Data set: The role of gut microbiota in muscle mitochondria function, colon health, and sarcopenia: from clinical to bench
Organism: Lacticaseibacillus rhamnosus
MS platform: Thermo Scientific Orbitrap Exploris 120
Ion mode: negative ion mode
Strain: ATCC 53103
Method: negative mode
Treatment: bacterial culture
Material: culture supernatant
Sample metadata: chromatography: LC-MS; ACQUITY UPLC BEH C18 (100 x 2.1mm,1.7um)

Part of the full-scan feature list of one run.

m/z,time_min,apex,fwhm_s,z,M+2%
603.9,3.11,2.1e6,3,1,-
701.9,3.11,1.5e6,3,-,-
114.1,3.12,1.6e7,4,1,-
156.1,3.15,5.9e6,3,-,-
254.1,3.15,2.2e6,3,-,-
412.2,3.16,2.2e6,3,1,-
253.1,3.16,2.0e6,3,-,-
241.1,3.18,4.4e6,3,-,-
185.1,3.18,2.7e6,4,1,-
135.0,3.19,7.8e6,5,1,1
292.1,3.20,3.3e6,8,1,-
182.1,3.20,2.1e6,3,1,-
258.1,3.20,1.9e6,3,1,-
149.0,3.20,1.8e6,6,-,-
202.1,3.20,1.7e6,7,-,-
428.2,3.21,1.9e6,3,1,-
363.1,3.23,2.4e6,3,1,-
523.3,3.23,2.0e6,4,1,6
303.1,3.23,2.0e6,3,-,-
173.1,3.24,2.8e6,3,1,12
304.0,3.25,2.3e6,3,1,-
344.0,3.26,3.1e6,3,1,3
215.1,3.26,2.7e6,4,-,-
171.1,3.29,3.7e6,4,-,-
185.1,3.30,4.5e6,3,1,-
244.1,3.33,3.6e6,3,1,-
554.3,3.33,3.6e6,3,1,-
200.1,3.33,3.2e6,3,-,-
256.1,3.33,2.8e6,3,1,-
265.1,3.33,2.8e6,3,1,-
229.1,3.33,1.6e6,3,-,-
149.0,3.34,1.3e7,3,1,1
764.9,3.37,3.0e6,3,1,-
765.4,3.37,2.8e6,4,-,-
278.1,3.37,1.7e6,6,-,-
165.0,3.38,4.8e6,3,-,-
145.1,3.38,3.9e6,3,-,-
242.1,3.38,1.8e6,3,1,-
179.1,3.39,1.2e8,3,1,-
161.0,3.39,5.7e6,3,1,-
409.2,3.39,4.9e6,3,-,-
819.4,3.39,2.4e6,3,1,-
288.2,3.39,2.0e6,4,-,-
841.4,3.39,1.9e6,2,-,-
290.1,3.40,5.9e6,5,-,-
261.1,3.42,1.8e7,3,1,-
343.1,3.42,5.1e6,3,-,-
425.1,3.42,3.6e6,3,-,-
507.1,3.42,2.3e6,4,-,-
170.0,3.43,6.2e7,3,1,-
88.0,3.43,4.3e7,4,-,-
416.1,3.43,4.1e7,3,1,2
334.0,3.43,3.4e7,3,1,-
498.1,3.43,3.2e7,3,1,3
580.1,3.43,2.3e7,3,1,4
662.1,3.43,1.7e7,3,1,5
199.1,3.43,1.2e7,5,-,-
252.0,3.43,1.1e7,3,1,-
744.1,3.43,1.1e7,3,1,-
527.1,3.43,9.6e6,3,-,-
445.1,3.43,8.7e6,3,-,-
363.1,3.43,6.9e6,3,-,-
691.1,3.43,6.6e6,3,-,-
609.1,3.43,6.3e6,3,-,-
826.1,3.43,4.3e6,3,1,-
773.1,3.43,4.2e6,3,-,-
768.0,3.43,3.1e6,3,1,-
686.0,3.43,2.4e6,4,1,-
908.1,3.43,2.2e6,3,1,-
281.1,3.43,2.1e6,2,-,-
538.1,3.43,1.7e6,3,-,-
604.0,3.43,1.6e6,4,-,-
720.1,3.43,1.6e6,3,-,-
124.0,3.44,5.3e6,7,-,-
932.0,3.44,2.4e6,3,1,-
850.0,3.44,2.2e6,4,-,-
1014.0,3.44,1.6e6,3,1,-
141.0,3.45,3.0e8,7,1,1
387.0,3.45,1.3e8,5,1,2
305.0,3.45,1.2e8,5,1,2
469.0,3.45,9.2e7,5,1,3
551.0,3.45,6.1e7,4,1,3
223.0,3.45,4.3e7,5,1,-
633.0,3.45,3.9e7,4,1,5
715.0,3.45,2.2e7,4,1,5
797.0,3.45,8.1e6,3,1,7
657.0,3.45,7.0e6,5,1,-
739.0,3.45,6.2e6,4,1,-
821.0,3.45,6.1e6,4,1,-
575.0,3.45,4.9e6,5,1,-
903.0,3.45,4.4e6,4,1,-
879.0,3.45,4.1e6,3,1,-
509.0,3.45,4.1e6,5,-,-
985.0,3.45,3.5e6,3,1,-
493.0,3.45,2.9e6,7,-,-
1067.0,3.45,2.5e6,3,1,-
961.1,3.45,2.4e6,3,1,-
181.0,3.45,2.0e6,9,-,-
591.0,3.45,1.7e6,6,-,-
70.3,3.45,1.7e6,4,-,-
427.0,3.46,4.2e6,5,-,-
345.0,3.46,3.7e6,7,-,-
99.0,3.46,3.0e6,10,-,-
411.0,3.46,2.1e6,7,-,-
212.1,3.46,1.8e6,5,-,-
200.1,3.47,3.9e7,3,1,-
446.1,3.47,1.2e7,3,1,4
364.1,3.47,1.1e7,3,1,-
528.1,3.47,9.8e6,3,1,-
282.1,3.47,6.6e6,3,1,-
610.1,3.47,6.3e6,3,1,-
692.1,3.47,4.1e6,3,-,-
774.1,3.47,2.4e6,3,-,-
118.1,3.48,2.3e7,5,1,-
259.1,3.48,1.7e7,3,1,-
116.1,3.49,2.6e6,55,-,-
552.3,3.49,2.1e6,3,-,-
165.0,3.52,7.7e7,3,1,1
305.1,3.52,2.9e6,2,-,-
195.1,3.52,2.6e6,3,-,-
258.2,3.54,4.2e6,5,-,-
225.1,3.54,1.8e6,3,-,-
230.1,3.55,1.6e6,4,-,-
525.2,3.56,2.2e6,3,1,5
290.1,3.57,7.2e7,5,1,2
74.0,3.57,1.6e7,4,-,-
179.1,3.57,1.4e7,4,-,-
259.1,3.57,2.7e6,3,-,-
216.1,3.57,2.0e6,6,-,-
156.0,3.57,1.7e6,3,-,-
190.1,3.58,3.5e6,9,-,-
131.0,3.58,3.5e6,3,1,-
202.0,3.58,3.3e6,4,1,9
251.1,3.58,2.2e6,3,-,-
164.0,3.59,3.4e7,3,-,-
370.2,3.59,3.4e6,3,1,-
542.3,3.59,3.2e6,3,1,6
246.0,3.59,2.7e6,3,-,-
351.1,3.59,1.9e6,6,1,7
317.1,3.59,1.8e6,4,-,-
100.0,3.59,1.8e6,3,-,-
172.1,3.59,1.6e6,3,-,-
301.1,3.59,1.6e6,3,-,-
506.2,3.60,1.7e7,3,1,5
245.1,3.60,7.6e6,3,-,-
632.2,3.60,2.0e6,3,1,-
341.1,3.62,6.1e6,3,1,10
145.0,3.62,4.9e6,3,-,-
307.1,3.62,2.8e6,5,-,-
401.1,3.62,1.9e6,3,1,-
161.0,3.65,1.0e7,3,1,-
497.2,3.65,3.1e6,3,1,4
195.1,3.66,1.7e7,4,1,2
205.0,3.66,4.4e6,5,1,2
453.2,3.66,2.5e6,3,1,-
187.0,3.67,8.5e6,3,1,-
211.1,3.67,8.1e6,3,1,3
262.1,3.67,7.2e6,3,1,-
104.0,3.68,2.6e7,3,1,1
103.0,3.68,5.9e6,3,-,-
131.0,3.68,4.9e6,3,1,2
576.2,3.68,4.4e6,3,1,6
154.1,3.70,3.5e6,7,1,-
101.0,3.72,3.9e7,3,1,-
244.2,3.73,2.2e6,4,-,-
280.1,3.75,2.6e6,3,1,3
117.0,3.77,8.8e7,3,1,1
73.0,3.77,1.0e7,3,-,-
99.0,3.77,2.4e6,3,-,-
188.1,3.78,6.1e6,3,1,-
103.0,3.78,3.3e6,5,-,-
186.0,3.79,2.3e6,3,1,-
147.0,3.80,5.4e7,2,1,1
177.0,3.80,1.8e7,9,1,-
316.1,3.80,1.5e7,3,1,-
242.1,3.80,8.3e6,3,-,-
129.0,3.82,9.5e6,3,-,-
303.1,3.82,3.3e6,3,-,-
179.1,3.83,9.3e6,3,1,-
239.1,3.83,4.2e6,3,1,-
174.0,3.84,3.1e7,3,1,10
163.0,3.84,1.7e6,3,-,-
214.0,3.85,1.3e7,3,1,4
227.1,3.85,6.6e6,3,1,-
257.1,3.85,4.2e6,3,1,-
280.1,3.85,3.0e6,3,1,-
376.1,3.85,1.9e6,3,1,-
248.1,3.85,1.5e6,3,1,-
261.1,3.86,7.7e6,3,1,3
128.0,3.86,7.6e6,3,-,-
685.3,3.86,5.3e6,3,1,-
304.1,3.86,4.8e6,3,1,-
527.2,3.86,4.0e6,3,1,5
102.1,3.86,3.6e6,3,-,-
685.8,3.86,3.6e6,3,1,-
315.1,3.86,3.1e6,3,-,-
407.2,3.86,3.1e6,3,1,-
231.1,3.86,2.3e6,3,-,-
488.2,3.86,2.1e6,3,1,-
332.1,3.86,1.6e6,3,1,16
286.1,3.86,1.6e6,3,-,-
243.1,3.87,1.0e7,3,1,-
338.1,3.87,3.8e6,3,1,5
393.2,3.87,3.3e6,3,1,11
293.1,3.87,1.8e6,5,1,5
266.1,3.87,1.8e6,5,-,-
160.0,3.88,4.3e6,4,-,-
133.0,3.90,1.1e8,4,1,1
132.0,3.90,3.6e7,3,-,-
115.0,3.90,9.8e6,4,-,-
275.0,3.90,6.6e6,3,1,-
309.0,3.90,4.3e6,3,1,-
71.0,3.90,1.8e6,4,-,-
274.0,3.90,1.5e6,3,-,-
388.1,3.91,2.1e6,3,-,-
346.1,3.95,2.5e6,4,-,-
163.0,3.95,2.0e6,4,-,-
650.3,3.96,1.6e6,3,1,-
274.1,3.97,1.8e6,3,1,-
304.1,3.98,3.5e6,6,1,4
290.1,4.00,2.4e6,3,-,-
323.0,4.01,5.7e6,3,1,2
190.0,4.01,4.3e6,9,-,-
308.1,4.03,4.5e6,4,1,4
203.1,4.07,3.4e6,3,-,-
294.1,4.08,1.9e6,3,-,-
347.1,4.08,1.6e6,3,1,-
97.0,4.12,7.1e7,3,1,5
194.9,4.12,6.1e7,3,1,9
290.1,4.13,2.0e6,6,1,-
353.1,4.17,1.7e6,10,-,-
322.0,4.18,2.6e6,5,-,-
359.1,4.19,1.6e6,3,1,-
365.1,4.21,4.0e6,4,1,3
173.0,4.21,2.4e6,3,-,-
216.1,4.21,1.9e6,3,1,-
274.1,4.22,2.3e6,3,-,-
362.1,4.23,3.2e6,3,1,-
319.1,4.24,3.4e6,6,1,-
260.0,4.26,2.7e6,3,1,-
276.1,4.26,2.0e6,4,1,10
262.1,4.27,3.1e6,3,-,-
236.0,4.27,3.0e6,3,-,-
288.0,4.27,1.6e6,3,-,-
275.1,4.29,3.5e6,3,-,-
292.1,4.31,2.5e6,3,1,-
205.0,4.32,1.3e7,3,1,-
546.7,4.32,2.9e6,3,1,-
547.2,4.32,1.9e6,3,-,-
191.0,4.33,2.4e7,4,-,-
189.0,4.34,2.0e6,3,-,-
129.0,4.36,6.3e6,5,-,-
273.0,4.36,5.0e6,3,1,-
405.0,4.36,2.5e6,4,-,-
191.0,4.37,1.1e9,5,1,1
111.0,4.37,1.1e8,5,1,1
173.0,4.37,2.5e7,5,1,-
87.0,4.37,8.5e6,5,-,-
169.0,4.37,3.0e6,3,-,-
85.0,4.37,2.9e6,5,-,-
131.0,4.37,1.7e6,5,-,-
391.0,4.38,2.7e7,3,1,-
407.0,4.38,2.5e7,5,1,-
390.0,4.38,7.0e6,4,-,-
79.0,4.40,6.5e6,8,-,-
296.0,4.40,1.6e6,7,-,-
97.0,4.42,3.1e7,8,-,-
297.0,4.42,6.4e6,5,1,-
176.9,4.42,6.1e6,6,-,-
194.9,4.42,5.1e6,5,-,-
259.0,4.49,6.5e6,3,1,-
762.3,4.52,2.4e6,3,1,-
762.8,4.52,1.7e6,3,-,-
203.0,4.56,2.3e7,4,1,-
407.0,4.56,2.2e7,4,1,4
233.0,4.56,4.1e6,4,1,-
214.0,4.56,3.7e6,4,-,-
203.5,4.56,3.6e6,3,-,-
222.0,4.56,3.6e6,3,-,-
200.0,4.56,3.3e6,3,-,-
217.0,4.56,2.2e6,7,-,-
313.0,4.56,2.0e6,3,-,-
191.0,4.60,2.4e8,7,-,-
307.2,4.80,1.3e7,7,1,-
173.1,4.82,3.6e7,5,1,-
131.1,4.82,6.0e6,5,-,-
619.3,4.82,1.8e6,7,1,-
521.3,4.82,1.7e6,5,1,-
145.1,4.87,3.3e7,3,1,-
177.0,4.88,2.0e6,47,-,-
191.0,4.90,6.7e7,3,-,-
97.0,4.92,2.3e6,23,-,-
191.0,4.96,7.3e7,4,-,-
191.0,5.05,7.5e7,7,-,-
295.0,5.07,2.0e6,6,-,-
295.0,5.12,2.1e6,3,-,-
295.0,5.18,3.1e6,4,-,-
295.0,5.22,3.5e6,4,1,3
295.0,5.29,2.8e6,2,-,-
295.0,5.32,2.3e6,9,-,-
